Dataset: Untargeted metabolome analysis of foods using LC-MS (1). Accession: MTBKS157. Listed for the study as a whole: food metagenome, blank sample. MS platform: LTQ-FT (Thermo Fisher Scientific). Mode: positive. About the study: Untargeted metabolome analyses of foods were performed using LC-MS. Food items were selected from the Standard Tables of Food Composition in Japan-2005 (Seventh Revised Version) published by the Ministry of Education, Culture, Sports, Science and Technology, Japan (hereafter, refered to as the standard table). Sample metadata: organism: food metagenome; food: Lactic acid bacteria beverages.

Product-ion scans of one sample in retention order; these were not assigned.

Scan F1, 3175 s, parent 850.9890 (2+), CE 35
1470.836 | 39%; 1261.958 | 7%; 1260.809 | 52%; 1151.776 | 11%; 959.571 | 16%; 898.707 | 14%; 803.289 | 13%; 792.548 | 100%; 742.486 | 13%; 735.914 | 46%; 731.169 | 12%; 633.012 | 16%; 550.296 | 7%; 441.337 | 14%

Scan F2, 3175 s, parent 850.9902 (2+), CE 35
1470.881 | 62%; 1260.798 | 51%; 1151.786 | 15%; 959.516 | 28%; 898.757 | 26%; 803.094 | 8%; 794.054 | 7%; 792.370 | 100%; 742.436 | 26%; 735.923 | 48%; 730.791 | 23%; 632.900 | 8%; 550.401 | 13%; 324.138 | 11%

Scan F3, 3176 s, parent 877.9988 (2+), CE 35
1525.898 | 8%; 1524.763 | 15%; 1314.832 | 17%; 1205.731 | 13%; 869.240 | 16%; 820.504 | 5%; 819.517 | 100%; 805.615 | 5%; 762.987 | 27%; 758.827 | 5%; 757.946 | 7%; 748.989 | 5%; 659.906 | 11%; 550.250 | 9%

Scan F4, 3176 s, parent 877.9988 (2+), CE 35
1524.888 | 24%; 1314.768 | 40%; 1205.891 | 12%; 1148.607 | 17%; 860.391 | 21%; 819.428 | 100%; 810.395 | 15%; 805.593 | 10%; 763.139 | 29%; 758.345 | 21%; 749.108 | 10%; 706.391 | 10%; 676.050 | 10%; 659.941 | 34%

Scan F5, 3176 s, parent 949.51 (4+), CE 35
1994.397 | 29%; 1991.557 | 17%; 1990.608 | 79%; 1984.089 | 14%; 1983.333 | 26%; 1978.490 | 100%; 1973.696 | 10%; 1971.494 | 24%; 1970.229 | 18%; 1951.418 | 20%; 1944.065 | 42%; 1943.288 | 15%; 1891.261 | 30%; 1876.816 | 13%

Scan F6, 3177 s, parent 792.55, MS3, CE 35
778.414 | 9%; 753.576 | 11%; 738.067 | 13%; 736.634 | 9%; 735.793 | 100%; 721.818 | 26%; 679.320 | 29%; 672.704 | 13%; 668.444 | 19%; 630.913 | 9%; 625.726 | 19%; 616.158 | 13%; 560.368 | 8%; 550.252 | 39%

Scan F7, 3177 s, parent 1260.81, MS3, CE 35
1232.677 | 100%; 1216.794 | 4%; 1020.891 | 4%; 992.804 | 6%; 974.694 | 3%; 959.878 | 9%

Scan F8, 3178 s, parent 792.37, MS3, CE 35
735.936 | 100%; 668.723 | 16%; 625.127 | 4%; 601.946 | 19%; 550.561 | 9%

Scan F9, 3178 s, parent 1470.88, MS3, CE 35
1442.902 | 100%; 1398.811 | 7%; 1230.644 | 4%; 1203.141 | 14%; 959.789 | 9%; 931.783 | 6%; 807.239 | 4%; 511.197 | 4%

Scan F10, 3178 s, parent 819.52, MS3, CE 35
803.036 | 7%; 762.899 | 100%; 749.921 | 9%; 748.632 | 29%; 739.745 | 7%; 708.667 | 13%; 706.528 | 26%; 699.419 | 9%; 657.925 | 16%; 563.617 | 4%; 550.278 | 36%; 536.897 | 4%; 449.092 | 6%; 437.345 | 36%

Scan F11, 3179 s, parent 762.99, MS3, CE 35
749.179 | 89%; 706.542 | 72%; 657.929 | 41%; 649.485 | 100%; 647.487 | 40%; 643.935 | 21%; 643.072 | 88%; 629.033 | 83%; 627.742 | 21%; 607.511 | 13%; 550.208 | 12%; 549.581 | 26%; 488.445 | 55%; 437.365 | 62%

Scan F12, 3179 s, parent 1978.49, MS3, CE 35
1975.324 | 8%; 1974.286 | 7%; 1972.148 | 14%; 1971.505 | 17%; 1965.378 | 13%; 1963.754 | 17%; 1961.765 | 23%; 1957.314 | 34%; 1955.811 | 100%; 1950.776 | 14%; 1939.414 | 17%; 1936.493 | 6%; 1917.456 | 12%; 1865.716 | 6%

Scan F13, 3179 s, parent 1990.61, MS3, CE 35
1987.713 | 22%; 1983.402 | 100%; 1981.033 | 35%; 1977.412 | 31%; 1976.799 | 28%; 1970.360 | 21%; 1969.528 | 18%; 1965.403 | 16%; 1963.701 | 20%; 1962.235 | 38%; 1949.274 | 21%; 1914.491 | 13%; 1910.247 | 17%; 1875.318 | 24%

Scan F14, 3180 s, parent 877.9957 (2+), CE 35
1524.833 | 21%; 1314.720 | 24%; 1205.714 | 13%; 1013.585 | 9%; 952.688 | 6%; 819.482 | 100%; 803.294 | 5%; 762.943 | 36%; 758.065 | 4%; 748.872 | 7%; 742.353 | 5%; 659.941 | 13%; 607.382 | 5%; 550.313 | 9%

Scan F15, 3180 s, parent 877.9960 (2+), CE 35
1524.853 | 31%; 1314.721 | 22%; 1205.765 | 12%; 1088.878 | 6%; 1013.566 | 4%; 869.414 | 4%; 819.448 | 100%; 803.428 | 4%; 762.997 | 22%; 758.206 | 6%; 748.766 | 9%; 659.943 | 22%; 441.345 | 5%; 437.199 | 5%

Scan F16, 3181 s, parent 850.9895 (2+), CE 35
1470.999 | 52%; 1260.833 | 57%; 1151.864 | 15%; 1017.220 | 10%; 959.507 | 19%; 827.861 | 10%; 803.404 | 19%; 792.401 | 100%; 766.380 | 10%; 742.549 | 12%; 735.951 | 41%; 632.974 | 21%; 607.352 | 11%; 550.283 | 15%

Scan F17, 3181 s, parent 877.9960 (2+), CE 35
1525.880 | 12%; 1524.906 | 10%; 1315.711 | 15%; 1314.681 | 14%; 1206.188 | 8%; 1149.712 | 5%; 1014.736 | 6%; 819.698 | 100%; 803.340 | 6%; 763.154 | 33%; 758.123 | 7%; 660.108 | 13%; 550.292 | 8%; 437.099 | 5%

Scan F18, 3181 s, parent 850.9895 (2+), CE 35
1471.880 | 13%; 1470.822 | 43%; 1260.681 | 59%; 1151.782 | 23%; 959.674 | 27%; 898.576 | 17%; 803.366 | 15%; 792.967 | 30%; 792.339 | 100%; 742.463 | 14%; 735.956 | 36%; 731.260 | 15%; 632.912 | 22%; 550.306 | 13%

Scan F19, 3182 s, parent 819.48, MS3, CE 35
805.746 | 6%; 803.367 | 11%; 762.898 | 100%; 749.035 | 11%; 742.501 | 5%; 722.461 | 5%; 706.511 | 11%; 699.498 | 8%; 657.946 | 6%; 643.929 | 5%; 607.432 | 5%; 601.379 | 6%; 550.180 | 11%; 437.193 | 12%

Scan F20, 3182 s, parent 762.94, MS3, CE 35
750.817 | 11%; 749.133 | 100%; 740.629 | 12%; 722.833 | 16%; 722.181 | 16%; 706.486 | 64%; 657.996 | 54%; 643.943 | 14%; 643.218 | 21%; 629.082 | 18%; 607.274 | 20%; 550.182 | 62%; 530.917 | 13%; 437.254 | 14%

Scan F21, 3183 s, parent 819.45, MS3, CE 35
764.982 | 10%; 762.789 | 100%; 748.767 | 41%; 699.653 | 25%; 657.881 | 10%; 642.833 | 8%; 607.568 | 13%; 601.677 | 8%; 550.159 | 19%; 488.421 | 7%; 437.213 | 14%; 407.296 | 8%; 297.961 | 6%; 296.326 | 19%

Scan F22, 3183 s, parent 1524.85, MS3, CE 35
1496.797 | 100%; 1480.892 | 12%; 1139.620 | 5%; 1127.126 | 9%; 1106.813 | 6%; 1095.492 | 20%; 1046.683 | 26%; 1013.833 | 28%; 947.922 | 33%; 722.495 | 34%; 680.799 | 17%

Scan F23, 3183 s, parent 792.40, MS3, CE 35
781.963 | 13%; 735.973 | 100%; 722.150 | 7%; 679.573 | 34%; 668.128 | 27%; 630.904 | 34%; 625.655 | 38%; 592.674 | 30%; 436.938 | 17%; 399.299 | 22%; 324.228 | 11%; 217.216 | 34%

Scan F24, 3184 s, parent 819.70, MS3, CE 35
803.422 | 16%; 796.867 | 7%; 765.696 | 10%; 763.533 | 22%; 762.872 | 100%; 748.810 | 24%; 706.476 | 32%; 699.534 | 12%; 697.457 | 7%; 643.230 | 7%; 625.299 | 8%; 607.270 | 27%; 550.304 | 25%; 437.164 | 22%

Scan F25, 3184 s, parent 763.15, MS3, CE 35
749.248 | 100%; 706.333 | 14%; 694.694 | 15%; 658.957 | 12%; 657.921 | 27%; 643.909 | 9%; 643.104 | 32%; 607.409 | 9%; 550.239 | 20%; 546.459 | 10%; 438.333 | 16%; 437.401 | 16%; 417.585 | 13%; 409.155 | 14%

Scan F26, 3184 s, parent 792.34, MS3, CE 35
735.855 | 100%; 726.607 | 11%; 721.998 | 37%; 683.778 | 4%; 679.429 | 18%; 672.450 | 4%; 668.350 | 11%; 607.394 | 8%; 550.396 | 5%; 549.754 | 5%; 522.205 | 5%; 437.124 | 20%; 338.422 | 8%; 324.328 | 10%

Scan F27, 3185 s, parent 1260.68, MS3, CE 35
1253.085 | 13%; 1232.744 | 100%; 1113.506 | 8%; 992.653 | 5%; 913.873 | 12%; 779.822 | 9%; 635.470 | 6%; 609.517 | 9%; 563.529 | 6%; 422.456 | 10%; 359.805 | 9%

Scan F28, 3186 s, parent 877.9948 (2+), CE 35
1524.996 | 29%; 1314.782 | 33%; 1205.818 | 15%; 1148.794 | 8%; 1088.713 | 7%; 1013.730 | 5%; 952.589 | 6%; 819.388 | 100%; 803.296 | 7%; 762.839 | 26%; 748.937 | 5%; 742.500 | 6%; 659.943 | 11%; 550.217 | 11%

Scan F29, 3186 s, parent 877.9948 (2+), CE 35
1524.798 | 21%; 1314.686 | 33%; 1205.701 | 11%; 1148.786 | 7%; 1013.586 | 6%; 952.669 | 7%; 819.496 | 100%; 762.974 | 26%; 758.117 | 8%; 742.403 | 6%; 659.864 | 11%; 607.298 | 5%; 550.142 | 9%; 441.246 | 5%

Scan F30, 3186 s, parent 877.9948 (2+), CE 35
1525.971 | 13%; 1524.819 | 8%; 1315.725 | 13%; 1314.793 | 15%; 1206.674 | 7%; 1205.778 | 8%; 952.670 | 5%; 819.772 | 100%; 803.286 | 7%; 763.149 | 38%; 758.437 | 8%; 749.274 | 5%; 660.497 | 6%; 550.208 | 6%

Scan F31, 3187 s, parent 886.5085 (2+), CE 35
1766.095 | 16%; 1755.597 | 31%; 1673.283 | 15%; 1672.397 | 12%; 1530.693 | 16%; 1140.851 | 16%; 1097.822 | 16%; 851.979 | 95%; 826.697 | 51%; 824.693 | 100%; 768.508 | 18%; 685.673 | 17%; 602.786 | 31%; 587.511 | 21%

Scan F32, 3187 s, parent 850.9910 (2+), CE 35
1471.928 | 27%; 1470.867 | 23%; 1260.671 | 36%; 1151.931 | 7%; 959.671 | 17%; 899.821 | 10%; 898.541 | 12%; 803.301 | 11%; 792.603 | 100%; 742.391 | 13%; 736.014 | 25%; 730.987 | 7%; 633.134 | 16%; 550.185 | 9%

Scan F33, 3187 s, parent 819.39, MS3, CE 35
762.835 | 100%; 754.060 | 5%; 751.710 | 16%; 749.166 | 71%; 706.524 | 17%; 657.894 | 10%; 607.468 | 24%; 601.315 | 24%; 587.492 | 10%; 545.059 | 20%; 535.543 | 6%; 338.547 | 3%

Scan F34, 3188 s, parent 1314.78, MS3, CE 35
1286.610 | 100%; 1074.763 | 12%; 1024.473 | 5%; 911.552 | 4%; 878.618 | 6%; 765.399 | 8%

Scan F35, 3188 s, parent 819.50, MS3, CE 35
807.552 | 6%; 803.272 | 17%; 762.959 | 100%; 754.294 | 6%; 748.916 | 37%; 706.343 | 18%; 699.505 | 8%; 658.053 | 18%; 607.413 | 7%; 601.906 | 9%; 550.189 | 29%; 512.373 | 6%; 437.174 | 19%; 324.206 | 7%

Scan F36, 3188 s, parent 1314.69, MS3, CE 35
1296.657 | 7%; 1286.605 | 100%; 1167.717 | 11%; 1074.310 | 8%; 1046.613 | 3%; 1013.506 | 18%; 996.209 | 5%; 878.500 | 12%; 765.579 | 7%; 737.229 | 6%; 708.559 | 5%; 512.462 | 5%

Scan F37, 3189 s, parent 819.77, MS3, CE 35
804.659 | 5%; 803.325 | 23%; 763.193 | 100%; 748.978 | 21%; 722.487 | 6%; 707.234 | 7%; 699.985 | 18%; 657.720 | 8%; 625.708 | 6%; 625.069 | 5%; 607.382 | 14%; 601.638 | 17%; 550.300 | 26%; 437.247 | 12%

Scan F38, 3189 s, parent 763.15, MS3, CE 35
750.031 | 13%; 748.911 | 100%; 740.739 | 21%; 722.621 | 9%; 706.545 | 43%; 660.321 | 9%; 657.982 | 35%; 643.037 | 22%; 629.121 | 10%; 607.318 | 6%; 550.255 | 31%; 530.860 | 9%; 522.041 | 5%; 437.229 | 11%

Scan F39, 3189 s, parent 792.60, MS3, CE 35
735.999 | 100%; 721.884 | 23%; 597.322 | 6%; 550.384 | 11%; 474.026 | 5%; 427.329 | 13%; 344.890 | 5%

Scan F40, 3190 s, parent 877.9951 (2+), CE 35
1525.886 | 29%; 1524.776 | 29%; 1315.801 | 32%; 1314.699 | 40%; 1206.763 | 12%; 1205.751 | 19%; 952.563 | 15%; 820.134 | 100%; 819.398 | 83%; 763.204 | 47%; 758.273 | 21%; 749.284 | 16%; 660.132 | 29%; 550.182 | 21%

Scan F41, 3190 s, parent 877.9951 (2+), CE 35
1526.894 | 31%; 1526.036 | 14%; 1316.782 | 28%; 1315.735 | 11%; 1206.639 | 10%; 1014.610 | 9%; 953.345 | 9%; 821.092 | 12%; 820.313 | 100%; 763.496 | 33%; 759.018 | 11%; 743.529 | 10%; 660.980 | 10%; 607.460 | 8%

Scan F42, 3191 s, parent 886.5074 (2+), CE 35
1739.678 | 63%; 1714.901 | 15%; 1710.353 | 14%; 1659.013 | 24%; 1652.653 | 15%; 1403.948 | 20%; 1389.742 | 26%; 938.194 | 42%; 869.211 | 79%; 860.040 | 14%; 771.319 | 19%; 767.981 | 100%; 684.304 | 30%; 298.039 | 14%

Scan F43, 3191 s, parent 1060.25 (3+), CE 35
1995.096 | 32%; 1991.908 | 38%; 1987.581 | 36%; 1985.899 | 68%; 1978.484 | 100%; 1972.150 | 32%; 1963.352 | 66%; 1960.297 | 86%; 1949.445 | 38%; 1924.702 | 57%; 1923.431 | 25%; 1894.273 | 42%; 1886.550 | 58%; 1789.272 | 25%

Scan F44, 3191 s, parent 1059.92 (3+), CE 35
1981.695 | 31%; 1976.018 | 57%; 1974.982 | 40%; 1972.174 | 77%; 1970.846 | 42%; 1968.727 | 47%; 1967.090 | 49%; 1953.558 | 100%; 1938.445 | 32%; 1927.626 | 32%; 1906.879 | 35%; 1871.102 | 36%; 1849.529 | 61%; 1817.517 | 34%

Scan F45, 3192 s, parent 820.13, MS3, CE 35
810.326 | 7%; 804.405 | 12%; 766.494 | 11%; 764.255 | 7%; 763.488 | 60%; 762.883 | 100%; 750.189 | 14%; 749.202 | 23%; 625.413 | 7%; 608.389 | 9%; 607.569 | 10%; 550.315 | 22%; 532.206 | 7%; 437.289 | 28%

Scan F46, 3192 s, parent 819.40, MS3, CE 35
805.461 | 10%; 803.399 | 36%; 763.037 | 20%; 748.644 | 31%; 715.245 | 44%; 706.346 | 100%; 625.301 | 51%; 607.185 | 42%; 605.860 | 69%; 587.454 | 41%; 550.291 | 55%; 512.234 | 42%

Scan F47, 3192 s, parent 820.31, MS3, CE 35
802.825 | 6%; 766.741 | 6%; 763.709 | 100%; 749.807 | 14%; 658.851 | 20%; 625.566 | 13%; 608.224 | 6%; 602.605 | 10%; 601.762 | 7%; 588.629 | 7%; 577.727 | 5%; 550.163 | 15%; 546.163 | 9%; 513.109 | 10%

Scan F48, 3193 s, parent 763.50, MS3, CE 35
753.221 | 16%; 749.624 | 100%; 722.551 | 56%; 607.382 | 50%; 586.615 | 21%; 550.300 | 30%; 512.239 | 53%; 248.145 | 31%

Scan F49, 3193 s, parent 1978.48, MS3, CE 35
1976.561 | 30%; 1971.548 | 31%; 1970.919 | 23%; 1965.348 | 22%; 1954.749 | 12%; 1953.272 | 100%; 1943.234 | 18%; 1937.978 | 48%; 1912.927 | 15%; 1908.790 | 12%; 1901.636 | 40%; 1859.685 | 15%; 1840.480 | 31%; 1806.709 | 15%

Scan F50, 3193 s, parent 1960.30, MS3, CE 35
1957.279 | 13%; 1956.031 | 9%; 1953.547 | 64%; 1949.824 | 100%; 1946.752 | 43%; 1940.598 | 47%; 1934.480 | 14%; 1932.605 | 10%; 1926.691 | 17%; 1910.870 | 11%; 1902.785 | 11%; 1901.379 | 17%; 1900.506 | 11%; 1818.575 | 8%

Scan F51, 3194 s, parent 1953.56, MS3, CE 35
1951.495 | 7%; 1947.768 | 10%; 1945.367 | 31%; 1938.440 | 7%; 1937.692 | 51%; 1925.144 | 14%; 1921.116 | 43%; 1907.270 | 7%; 1904.660 | 100%; 1900.934 | 10%; 1887.629 | 6%; 1868.811 | 8%; 1860.995 | 7%; 1820.609 | 19%

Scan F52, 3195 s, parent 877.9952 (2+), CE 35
1526.917 | 34%; 1525.912 | 15%; 1316.791 | 22%; 1315.802 | 15%; 1207.812 | 9%; 1206.722 | 9%; 953.728 | 7%; 820.375 | 100%; 763.969 | 34%; 763.293 | 13%; 759.085 | 13%; 743.337 | 7%; 660.320 | 6%; 550.246 | 7%

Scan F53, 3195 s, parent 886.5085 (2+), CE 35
1711.994 | 16%; 1545.489 | 10%; 1542.619 | 14%; 1107.549 | 12%; 1105.743 | 50%; 987.471 | 12%; 868.112 | 12%; 860.089 | 25%; 832.587 | 14%; 827.998 | 18%; 725.394 | 100%; 669.039 | 21%; 485.700 | 26%; 467.313 | 27%

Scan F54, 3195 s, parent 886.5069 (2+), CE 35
1754.362 | 12%; 1746.246 | 100%; 1738.362 | 9%; 1721.031 | 9%; 1640.048 | 19%; 1623.058 | 12%; 1621.952 | 11%; 1357.637 | 42%; 1013.855 | 25%; 912.578 | 9%; 868.021 | 17%; 531.339 | 12%; 517.065 | 12%; 239.830 | 88%

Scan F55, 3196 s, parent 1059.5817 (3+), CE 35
1996.775 | 13%; 1995.826 | 21%; 1994.094 | 29%; 1992.764 | 44%; 1986.343 | 23%; 1980.738 | 13%; 1979.553 | 18%; 1975.583 | 42%; 1973.643 | 100%; 1968.704 | 11%; 1965.668 | 12%; 1961.935 | 24%; 1933.622 | 20%; 1890.177 | 35%

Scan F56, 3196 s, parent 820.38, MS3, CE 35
806.015 | 5%; 764.042 | 66%; 763.346 | 100%; 750.082 | 14%; 707.497 | 9%; 659.158 | 6%; 658.445 | 23%; 625.601 | 10%; 607.517 | 8%; 588.274 | 7%; 550.180 | 5%; 513.373 | 8%; 512.310 | 7%; 324.191 | 8%

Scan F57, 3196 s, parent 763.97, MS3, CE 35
749.324 | 39%; 742.606 | 31%; 722.452 | 19%; 707.154 | 100%; 695.905 | 14%; 693.081 | 9%; 658.558 | 57%; 607.099 | 17%; 586.416 | 8%; 551.622 | 44%; 550.193 | 14%; 532.020 | 16%; 484.020 | 15%; 437.235 | 16%

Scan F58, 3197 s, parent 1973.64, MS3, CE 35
1970.146 | 12%; 1969.317 | 47%; 1968.258 | 55%; 1966.916 | 36%; 1961.740 | 12%; 1953.193 | 100%; 1949.881 | 33%; 1948.394 | 12%; 1942.901 | 15%; 1933.669 | 18%; 1921.960 | 17%; 1908.929 | 66%; 1851.305 | 12%; 1782.586 | 45%

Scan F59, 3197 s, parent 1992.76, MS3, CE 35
1989.574 | 20%; 1986.075 | 14%; 1985.172 | 6%; 1975.851 | 6%; 1967.227 | 7%; 1965.177 | 100%; 1962.541 | 5%; 1950.880 | 4%; 1946.530 | 7%; 1939.288 | 13%; 1920.492 | 42%; 1912.707 | 25%; 1906.302 | 12%; 1883.550 | 5%

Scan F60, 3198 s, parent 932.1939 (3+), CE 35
1998.157 | 38%; 1982.025 | 18%; 1964.838 | 22%; 1963.537 | 100%; 1960.584 | 21%; 1952.508 | 35%; 1943.211 | 22%; 1939.322 | 23%; 1920.104 | 26%; 1916.182 | 37%; 1282.725 | 48%; 1177.571 | 28%; 1027.231 | 21%; 893.205 | 48%
